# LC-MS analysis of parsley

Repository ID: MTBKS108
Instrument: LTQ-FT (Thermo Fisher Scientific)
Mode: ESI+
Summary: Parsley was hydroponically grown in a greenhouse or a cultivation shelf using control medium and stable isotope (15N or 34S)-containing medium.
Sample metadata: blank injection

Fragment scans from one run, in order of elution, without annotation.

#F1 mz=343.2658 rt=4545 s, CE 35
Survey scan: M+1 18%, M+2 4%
325.2741 1000
307.2861 33

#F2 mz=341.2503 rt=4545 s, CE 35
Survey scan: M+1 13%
323.2236 1000
247.1996 44
305.1907 43
135.0970 40
121.0280 37
299.2903 28

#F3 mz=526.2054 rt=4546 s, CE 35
509.0805 1000
448.7538 561
508.3147 367
351.0922 328
367.3641 287
341.6699 275
236.2226 271
494.3428 268
414.6598 238
340.2324 222
307.2748 214
491.3220 203
462.2175 193
465.6834 189
479.4721 183
251.1789 182
311.1535 181
437.4446 181

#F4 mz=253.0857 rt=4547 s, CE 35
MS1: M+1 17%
150.9447 1000
238.0633 197
234.9812 164
128.9034 89
197.1500 81
225.2015 67
151.9418 47
207.1655 47
217.2149 47
178.8686 44
167.1441 36
165.0322 35
185.0764 34
210.9197 30
103.0646 30
123.0111 25
169.1767 24
195.1232 23

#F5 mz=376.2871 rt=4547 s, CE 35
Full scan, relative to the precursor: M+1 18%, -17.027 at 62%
358.2939 1000
359.1771 425
341.2035 361
323.0811 286
347.7042 212
327.2217 178
312.9460 156
309.2583 125
222.1746 114
335.2083 113
289.0230 111
230.0900 111
220.1415 103
228.8187 95
345.3123 84
299.1744 78
262.8734 77
329.9062 72

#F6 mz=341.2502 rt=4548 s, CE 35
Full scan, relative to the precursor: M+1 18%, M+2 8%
323.1370 1000
247.2988 46
305.2043 43
135.0090 37
109.0352 29
161.0075 26

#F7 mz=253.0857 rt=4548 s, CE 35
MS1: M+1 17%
151.0930 1000
152.0213 869
253.0892 750
236.2853 282
239.1487 159
198.1715 129
208.1453 106
237.2438 90
190.1766 88
109.0015 66
183.0972 66
170.0677 63
235.0426 62
129.0877 61
133.8541 59
210.0118 59
209.0262 59
112.0576 58

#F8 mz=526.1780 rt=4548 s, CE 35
508.0109 1000
465.0619 362
509.1660 255
311.2531 250
459.0722 218
465.6978 187
438.2585 169
236.9144 168
466.6711 140
371.2068 138
336.2684 138
380.3697 124
339.2342 122
437.4031 113
354.3659 113
479.4067 112
254.1146 106
467.4593 106

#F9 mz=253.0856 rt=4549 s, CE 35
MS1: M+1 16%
150.9845 1000
238.0646 148
235.1864 136
129.0271 82
225.2281 76
197.1296 64
217.1619 60
103.0398 39
185.0585 38
167.0293 31
239.2224 29
179.0800 27
207.0766 24
123.0761 23
105.0506 22
195.2067 22
151.9697 21
194.1166 21

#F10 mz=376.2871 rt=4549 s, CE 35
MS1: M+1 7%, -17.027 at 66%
359.1268 1000
341.2393 822
358.2684 555
290.1895 281
289.1486 242
348.3356 193
313.1141 193
332.1547 187
270.7025 183
302.1428 182
181.1870 148
275.2175 137
319.1613 129
345.1075 129
225.1411 128
208.2054 128
330.6806 122
309.3549 107

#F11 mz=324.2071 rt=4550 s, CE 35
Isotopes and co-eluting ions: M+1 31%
268.1018 1000
211.9878 30

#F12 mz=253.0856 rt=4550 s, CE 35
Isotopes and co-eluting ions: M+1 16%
150.9354 1000
151.9251 767
236.2038 272
198.2349 162
239.0913 159
226.0836 129
168.0115 115
238.0462 104
225.2297 82
182.9612 81
128.9153 72
208.1530 70
220.2719 67
251.1119 61
178.9147 55
184.1296 47
237.0884 45
212.2435 42

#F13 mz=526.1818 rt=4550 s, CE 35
508.5391 1000
509.4052 635
490.5428 379
465.2814 289
467.3162 289
408.8260 278
507.4736 248
235.9749 232
477.3597 230
321.8107 230
437.4160 223
463.4464 193
237.2345 188
301.0620 182
233.2927 147
432.4837 130
491.1801 130
245.1404 127

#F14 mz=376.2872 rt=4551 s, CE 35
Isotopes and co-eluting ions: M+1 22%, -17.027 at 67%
358.9258 1000
358.2599 746
250.8842 405
219.1724 317
341.3457 311
333.1487 295
278.1247 273
252.2168 238
255.0636 236
287.1992 235
150.1202 186
329.9098 182
326.1535 175
299.0452 161
241.0353 135
112.8692 118
340.7429 116
248.2329 114

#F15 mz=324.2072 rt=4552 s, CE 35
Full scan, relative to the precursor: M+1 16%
268.1275 1000
212.1483 29

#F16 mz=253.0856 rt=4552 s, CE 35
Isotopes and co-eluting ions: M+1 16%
150.9626 1000
152.0220 697
239.0865 296
236.1874 263
128.9614 133
226.1389 99
235.1331 79
180.1433 68
237.2471 67
239.8884 65
169.9415 64
197.2209 64
217.2390 57
129.9662 56
208.0638 51
198.0535 49
167.0367 46
153.1344 42

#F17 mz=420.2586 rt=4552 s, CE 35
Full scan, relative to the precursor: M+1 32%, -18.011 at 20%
402.1360 1000
384.9438 457
402.8602 222
343.1653 216
169.0506 179
357.1667 167
157.1268 159
195.0116 144
362.4049 140
388.9622 140
353.2211 124
392.7538 95
263.3270 89
294.2420 85
376.4240 80
332.2977 76
293.0590 74
227.2299 72

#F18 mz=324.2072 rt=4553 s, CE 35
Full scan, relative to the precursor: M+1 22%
268.1582 1000
212.0970 36

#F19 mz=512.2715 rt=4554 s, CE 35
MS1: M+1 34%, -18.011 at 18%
494.2841 1000
495.0849 971
452.3000 397
251.1266 340
312.3487 330
308.2903 251
265.9964 229
424.3498 215
167.2111 215
335.2621 208
438.1908 191
476.2241 188
268.0237 187
301.2001 162
465.2515 145
461.4338 144
163.0571 139
277.2009 137

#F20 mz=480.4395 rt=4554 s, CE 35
462.3287 1000
340.2969 722
273.1679 625
435.4764 611
463.1631 467
240.8438 445
422.3312 408
423.2722 365
220.9107 362
392.1801 345
419.4830 328
418.4904 322
470.8929 292
414.6891 258
183.1523 238
449.2342 230
267.1503 213
434.2814 212

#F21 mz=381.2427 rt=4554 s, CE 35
363.2511 1000
323.1857 88
321.2067 47
335.2665 44
293.2294 39
345.3517 31
249.0758 27
307.3594 27
337.2970 24
346.3571 20

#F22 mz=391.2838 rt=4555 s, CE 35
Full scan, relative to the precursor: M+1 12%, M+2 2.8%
148.9537 1000
149.9475 413
166.9245 234
374.3469 210
343.3600 148
349.2852 143
280.1406 106
376.1953 99
368.9916 78
374.9807 76
168.0495 70
222.9944 67
115.0754 62
221.9220 60
169.1562 58
217.2049 52
305.3026 51
328.9897 49

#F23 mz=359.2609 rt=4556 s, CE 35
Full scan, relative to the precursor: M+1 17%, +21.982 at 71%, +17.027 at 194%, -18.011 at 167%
341.1621 1000
251.1638 135
323.2907 115
265.2697 53
317.3956 53
315.2583 49
342.2618 49
295.0534 45
313.2288 42
270.9467 39
327.1981 39
233.0577 35
211.2062 31
331.3183 27
107.0635 24
234.9381 24
247.2126 24
298.7338 23

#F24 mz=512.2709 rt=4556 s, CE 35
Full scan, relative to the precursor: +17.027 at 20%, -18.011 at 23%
494.3396 1000
463.3652 291
465.4717 202
437.8774 200
470.8184 171
383.0798 168
452.2073 160
476.1888 156
223.0813 153
312.3776 142
495.2995 138
467.5607 129
270.2224 122
321.2426 120
445.0674 110
310.1840 102
395.3765 95
409.7520 85

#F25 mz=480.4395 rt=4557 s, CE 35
462.1261 1000
438.9657 753
463.1676 673
379.3159 342
409.2357 333
420.6651 288
276.2101 269
445.3203 232
460.3701 206
434.2059 195
444.4586 192
429.0389 185
327.3665 172
237.2035 161
452.5074 155
284.3355 152
406.2591 134
269.1183 133

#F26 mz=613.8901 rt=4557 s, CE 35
441.4144 1000
596.8693 831
595.3947 792
499.3310 699
367.3129 652
405.1895 641
596.1531 640
469.3562 590
560.4065 590
251.2200 587
253.0930 536
553.2486 527
407.4819 518
411.4069 462
353.4179 434
413.4793 430
481.1991 424
377.2294 420

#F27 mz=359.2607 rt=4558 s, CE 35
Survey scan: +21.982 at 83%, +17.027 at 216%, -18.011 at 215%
341.3205 1000
250.9727 58
227.2516 55
323.2182 53
265.1959 52
142.9714 40
267.0632 32
255.1895 29
299.1349 28
199.1526 28
268.0984 27
223.2213 22
173.1036 21
241.2634 21
229.1710 20

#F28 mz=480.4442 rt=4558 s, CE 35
463.3118 1000
462.0253 901
448.9932 764
381.3068 687
444.4532 495
420.3530 366
334.2330 336
314.1875 310
352.3502 300
392.3683 291
429.0380 284
438.5204 280
418.8344 272
417.0518 264
446.3660 264
436.3096 238
248.8817 226
452.3825 223

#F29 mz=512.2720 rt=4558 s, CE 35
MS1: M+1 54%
481.1088 1000
494.5016 951
493.6807 793
279.2787 650
380.3290 417
266.0766 409
395.8898 393
269.0114 362
208.9242 356
319.1716 336
463.2011 335
400.9620 308
282.8338 289
476.3599 260
467.2177 260
422.8741 252
351.2454 228
502.7029 223

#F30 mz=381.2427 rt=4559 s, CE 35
363.3404 1000
321.1434 86
335.1852 55
209.1521 53
293.1465 38
307.1187 35
323.2202 35
364.3339 29
309.6854 26
275.3317 24
304.9194 23
350.4305 22

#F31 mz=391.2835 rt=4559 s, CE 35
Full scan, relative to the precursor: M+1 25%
149.0166 1000
149.9541 605
374.2765 404
166.9377 223
343.4093 206
374.9940 189
356.9618 161
279.8895 160
168.0370 157
335.9518 127
361.0020 109
278.7909 94
207.2374 90
351.4040 89
261.2045 69
349.3789 60
147.8231 57
288.8356 56

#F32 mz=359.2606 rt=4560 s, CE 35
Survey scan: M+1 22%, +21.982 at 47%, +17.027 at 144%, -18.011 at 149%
341.2068 1000
342.1842 61
313.3701 52
285.2942 46
271.0026 43
287.1966 42
323.2960 36
173.1786 35
156.9759 33
178.9713 31
344.1513 30
210.9542 28
134.9283 28
212.0903 27
203.1525 25

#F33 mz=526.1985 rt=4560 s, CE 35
509.4291 1000
507.9214 991
502.2899 517
410.4135 460
411.3903 439
508.6832 413
368.0891 371
348.2491 346
358.2017 317
365.2769 247
251.3003 238
431.3616 225
390.2791 224
408.2042 201
516.6826 172
337.4167 164
324.2226 157
283.0406 156

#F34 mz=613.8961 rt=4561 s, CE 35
595.4634 1000
553.3449 642
483.3835 542
277.0404 449
453.2434 360
539.3841 312
321.3711 286
437.3474 263
481.3278 255
295.0629 244
497.5513 221
237.1179 212
195.2248 212
208.9986 197
367.2616 185
347.2605 182
578.2504 178
521.7714 176

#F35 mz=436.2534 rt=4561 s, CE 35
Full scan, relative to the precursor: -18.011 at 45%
418.2958 1000
401.0528 406
417.4544 393
265.2474 274
348.3223 209
377.1318 204
391.0295 198
419.0850 185
132.8491 178
269.1971 154
407.0956 154
359.2067 149
307.2005 141
308.3216 131
369.1207 131
404.4464 129
376.1412 128
134.8589 122

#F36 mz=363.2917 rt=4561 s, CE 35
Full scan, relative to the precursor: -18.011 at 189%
345.2473 1000
305.2790 334
275.2169 135
235.2343 76
286.9547 62
346.1710 55
248.9312 48
231.2408 32
339.7836 32
321.1385 30
336.0424 30
327.3524 29
122.8955 28
319.1015 25
277.0073 25
211.9569 25
108.9979 23
302.9696 21

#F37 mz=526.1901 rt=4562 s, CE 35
507.2917 1000
508.2133 734
509.1257 576
465.4653 567
352.2336 504
297.0486 430
481.2265 418
353.3333 400
472.9826 358
467.8048 335
480.0757 332
278.0654 317
478.3854 302
476.6694 298
439.2585 286
337.1700 262
426.2214 259
414.0348 252

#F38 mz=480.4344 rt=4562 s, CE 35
462.4206 1000
463.3959 950
435.1001 707
422.3798 698
421.5020 616
309.1507 614
406.8346 501
393.3127 469
434.3222 469
345.1351 454
293.3624 436
336.3290 385
471.3748 362
209.9428 330
439.0753 327
366.3670 313
426.2407 305
218.8008 290

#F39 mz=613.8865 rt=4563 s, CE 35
278.1211 1000
595.4544 847
481.4776 834
539.4243 712
553.3527 584
251.2386 560
596.2923 476
209.0800 469
471.4123 395
483.4567 378
439.6767 350
423.3725 336
383.3049 317
568.4330 297
201.0943 291
504.3798 285
567.3911 279
324.9407 276

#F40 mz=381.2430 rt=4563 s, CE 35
363.2617 1000
323.1983 134
335.3903 61
345.2473 61
293.1864 59
209.0520 53
267.3119 48
364.1646 47
321.2630 39
339.8333 29
308.9788 23

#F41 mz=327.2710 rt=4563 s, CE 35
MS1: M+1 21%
311.1418 1000
253.0249 312
251.0862 184
297.1724 146
255.0577 139
174.9014 105
215.0664 65
312.2354 65
137.1424 62
196.8824 60
269.1217 51
217.1268 44
187.2000 38
237.0851 37
122.9506 37
267.1809 32
287.9724 32
283.2625 30

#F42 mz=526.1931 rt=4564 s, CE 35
507.7484 1000
508.5533 507
353.4333 277
292.9971 260
411.3364 245
339.3196 222
349.4026 221
295.3590 204
307.0227 204
480.0033 202
437.3760 199
154.9985 190
180.1224 171
450.2634 160
151.1577 154
340.3319 138
420.7681 137
466.9572 134

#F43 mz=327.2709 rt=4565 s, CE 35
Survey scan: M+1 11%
311.1178 1000
253.0096 344
251.0495 197
255.2816 168
311.9404 151
197.2124 78
297.3131 71
283.1362 59
293.2379 52
287.7820 46
136.9956 43
249.2195 43
175.0195 43
183.1950 41
267.1295 39
98.8691 38
176.9465 36
112.9049 35

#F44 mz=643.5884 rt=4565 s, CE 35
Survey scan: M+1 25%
625.3460 1000
552.8930 483
379.4581 351
455.2159 316
323.0480 290
374.7248 289
311.1487 258
471.4124 248
213.1065 246
473.1667 240
605.2206 223
626.3122 218
363.6833 215
383.2904 215
367.3112 213
295.0710 209
283.0295 201
357.2817 199

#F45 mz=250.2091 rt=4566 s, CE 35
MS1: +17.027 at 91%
174.0871 1000
232.1194 942
116.0122 264
222.0060 229
180.0452 128
188.1992 104
137.9315 96
124.0643 88
118.1102 84
208.1766 81
227.1455 77
208.9341 72
117.0646 70
176.0428 64
233.0806 62
192.1815 59
122.8354 42
222.9382 37

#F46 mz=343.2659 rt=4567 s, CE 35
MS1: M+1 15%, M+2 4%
325.2287 1000
307.2963 32

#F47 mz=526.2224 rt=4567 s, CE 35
408.2888 1000
466.3901 722
464.7665 692
508.2999 673
507.5078 653
509.1719 541
472.1016 540
287.2491 528
435.8633 439
252.2205 428
465.4820 417
168.0487 410
423.9744 406
368.0610 404
253.8291 376
467.2459 367
479.9176 343
492.2907 342

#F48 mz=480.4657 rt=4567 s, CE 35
462.4294 1000
463.2884 372
444.8460 333
461.7318 267
420.3864 237
419.0424 218
234.8725 173
426.0972 140
283.3488 133
293.2525 133
196.0950 129
418.1745 129
437.4219 127
393.1917 117
381.1998 114
430.1596 112
179.9310 100
397.6736 91

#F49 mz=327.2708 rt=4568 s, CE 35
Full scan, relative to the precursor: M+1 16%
311.1860 1000
252.9285 280
250.9701 155
255.0936 149
174.8648 70
297.2443 57
287.9579 53
293.3260 51
196.9794 49
287.1536 49
312.2661 47
181.1160 44
131.0594 39
151.0499 33
111.1213 30
283.1304 28
286.3379 27
211.1448 25

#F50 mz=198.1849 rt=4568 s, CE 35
96.9707 1000
83.0185 931
121.0450 634
95.0866 562
80.9912 491
106.9648 488
111.0370 458
68.9793 447
92.9432 418
114.0013 346
128.1211 295
86.0119 292
78.9669 283
99.8655 265
108.9350 195
66.9792 186
71.9978 181
124.9670 170

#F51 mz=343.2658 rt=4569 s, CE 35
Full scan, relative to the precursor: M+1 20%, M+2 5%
325.2038 1000
307.3375 35

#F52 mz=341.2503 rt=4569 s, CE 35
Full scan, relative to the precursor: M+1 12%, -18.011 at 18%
323.1904 1000
305.1387 54
247.2262 52
135.0375 32
121.0641 31
149.0709 24

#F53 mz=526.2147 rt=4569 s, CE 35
508.6600 1000
507.7015 587
451.2130 503
327.3117 443
293.2911 423
472.5217 387
437.4185 369
479.8419 344
467.4376 275
468.1614 257
268.1592 247
239.1417 236
223.2206 230
396.2868 210
517.7510 198
386.2886 191
491.0813 189
256.2557 186

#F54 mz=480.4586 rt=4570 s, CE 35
463.0939 1000
462.3690 873
434.3795 327
308.3538 238
392.1562 206
253.3007 202
471.5066 199
328.2480 180
418.2278 174
293.0708 160
236.1830 156
438.4517 154
444.4323 154
420.1971 122
321.2204 120
421.3429 118
423.1909 111
226.2809 110

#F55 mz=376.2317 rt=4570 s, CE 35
358.2257 1000
359.1810 485
262.3141 413
341.3068 276
346.3216 240
306.7130 200
280.2404 159
126.9719 150
218.0857 134
189.0813 128
308.9362 107
215.0351 97
153.1162 92
177.1732 89
175.1885 89
344.6802 76
274.7906 71
197.8792 66

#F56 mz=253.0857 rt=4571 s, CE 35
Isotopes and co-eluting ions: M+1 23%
151.0230 1000
238.1444 210
235.2030 205
217.1626 152
129.0332 109
225.0490 86
197.1694 82
151.9827 57
167.0981 50
211.0045 47
185.2333 43
123.0388 40
179.0246 35
169.0824 32
94.9944 27
239.0063 26
175.0692 25
177.2147 24

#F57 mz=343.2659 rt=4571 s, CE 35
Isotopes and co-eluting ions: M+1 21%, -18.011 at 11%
325.2483 1000
307.1914 47

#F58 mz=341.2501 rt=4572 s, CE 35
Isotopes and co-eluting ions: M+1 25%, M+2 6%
323.2073 1000
305.2956 49
135.0925 44
121.0834 42
247.1978 36
149.1605 22
161.0318 20

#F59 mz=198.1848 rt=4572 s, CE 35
96.8791 1000
82.9324 950
80.9937 520
121.0708 484
106.9365 464
68.9331 447
94.9178 441
92.9624 419
114.0092 377
111.0276 335
99.9407 307
128.1074 305
78.9522 275
180.1791 262
71.9928 212
124.9722 210
85.9908 209
66.9865 183

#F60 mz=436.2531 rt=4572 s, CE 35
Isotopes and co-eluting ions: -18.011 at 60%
419.3622 1000
418.2968 980
417.1199 803
334.2822 711
376.3448 692
349.2173 564
351.1821 534
395.2953 468
279.2781 449
208.2027 439
400.9232 439
179.1380 413
412.9394 383
201.1421 382
387.0913 370
142.9693 360
399.6641 353
260.1263 346
